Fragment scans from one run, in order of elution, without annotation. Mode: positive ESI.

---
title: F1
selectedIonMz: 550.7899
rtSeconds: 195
mzs: [136.0437, 155.0524, 183.1235, 217.1119, 230.0930, 231.0770, 235.1240, 252.1160, 337.2112, 365.2078]
intensities: [33, 27, 31, 23, 64, 100, 24, 18, 63, 35]

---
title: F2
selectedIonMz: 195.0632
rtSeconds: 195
mzs: [83.0191, 98.0214, 110.0348, 123.0090, 132.9251, 138.0346, 139.0375, 150.9386, 154.0424, 195.0631]
intensities: [8, 5, 25, 14, 6, 100, 7, 5, 4, 23]

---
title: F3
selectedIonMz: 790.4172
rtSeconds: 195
mzs: [155.0523, 229.1340, 233.1085, 261.1057, 286.1606, 383.2193, 384.2229, 408.1840, 530.2946, 790.4167]
intensities: [12, 63, 18, 20, 28, 100, 21, 10, 15, 74]

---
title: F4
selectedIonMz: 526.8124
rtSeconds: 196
mzs: [70.0210, 86.0558, 169.1062, 183.1238, 229.1338, 230.1367, 313.6785, 398.7365, 441.7570, 523.3309]
intensities: [9, 9, 6, 6, 100, 13, 7, 5, 9, 6]

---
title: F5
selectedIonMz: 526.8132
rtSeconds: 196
mzs: [70.0209, 86.0558, 155.0527, 169.1061, 183.1231, 229.1340, 230.1373, 313.6781, 441.7570, 523.3323]
intensities: [13, 9, 7, 6, 6, 100, 14, 8, 9, 5]

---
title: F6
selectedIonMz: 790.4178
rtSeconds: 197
mzs: [155.0521, 229.1340, 233.1082, 261.1058, 286.1604, 383.2195, 384.2224, 408.1828, 530.2946, 790.4177]
intensities: [13, 65, 19, 24, 29, 100, 23, 10, 14, 71]

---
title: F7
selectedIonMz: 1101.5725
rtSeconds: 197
mzs: [231.0765, 337.2118, 365.2078, 595.3074, 596.3103, 609.3383, 839.4341, 840.4376, 871.4763, 1101.5698]
intensities: [12, 30, 49, 100, 30, 15, 34, 15, 15, 64]

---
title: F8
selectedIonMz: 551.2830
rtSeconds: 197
mzs: [70.0212, 136.0433, 155.0525, 183.1234, 217.1107, 231.0771, 232.0795, 235.1236, 337.2113, 365.2083]
intensities: [14, 28, 19, 20, 15, 100, 13, 15, 34, 24]

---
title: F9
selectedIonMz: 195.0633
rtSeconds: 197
mzs: [83.0188, 110.0353, 123.0086, 132.9253, 138.0342, 151.0688, 154.0441, 164.0794, 178.0959, 195.0632]
intensities: [10, 28, 18, 8, 100, 8, 6, 6, 6, 29]

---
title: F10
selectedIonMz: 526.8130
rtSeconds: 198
mzs: [70.0207, 86.0560, 155.0521, 169.1057, 183.1235, 229.1339, 230.1380, 313.6790, 441.7559, 523.3315]
intensities: [13, 11, 5, 7, 7, 100, 14, 7, 8, 6]

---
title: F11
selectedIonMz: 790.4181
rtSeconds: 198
mzs: [155.0522, 229.1343, 230.1374, 233.1082, 261.1062, 286.1601, 383.2194, 384.2238, 530.2938, 790.4196]
intensities: [14, 71, 12, 21, 21, 29, 100, 21, 14, 74]

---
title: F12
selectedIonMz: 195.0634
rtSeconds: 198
mzs: [110.0356, 123.0093, 136.0436, 137.0501, 138.0346, 151.0694, 152.0742, 178.0965, 179.1039, 195.0627]
intensities: [28, 14, 22, 8, 100, 80, 10, 38, 41, 23]

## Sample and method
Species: Paenibacillus
MS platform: impact HD
Study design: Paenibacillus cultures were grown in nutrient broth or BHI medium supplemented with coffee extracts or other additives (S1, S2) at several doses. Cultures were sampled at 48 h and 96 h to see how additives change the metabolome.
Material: bacterial culture extract
Medium: BHI
Time: 96 h
Dataset: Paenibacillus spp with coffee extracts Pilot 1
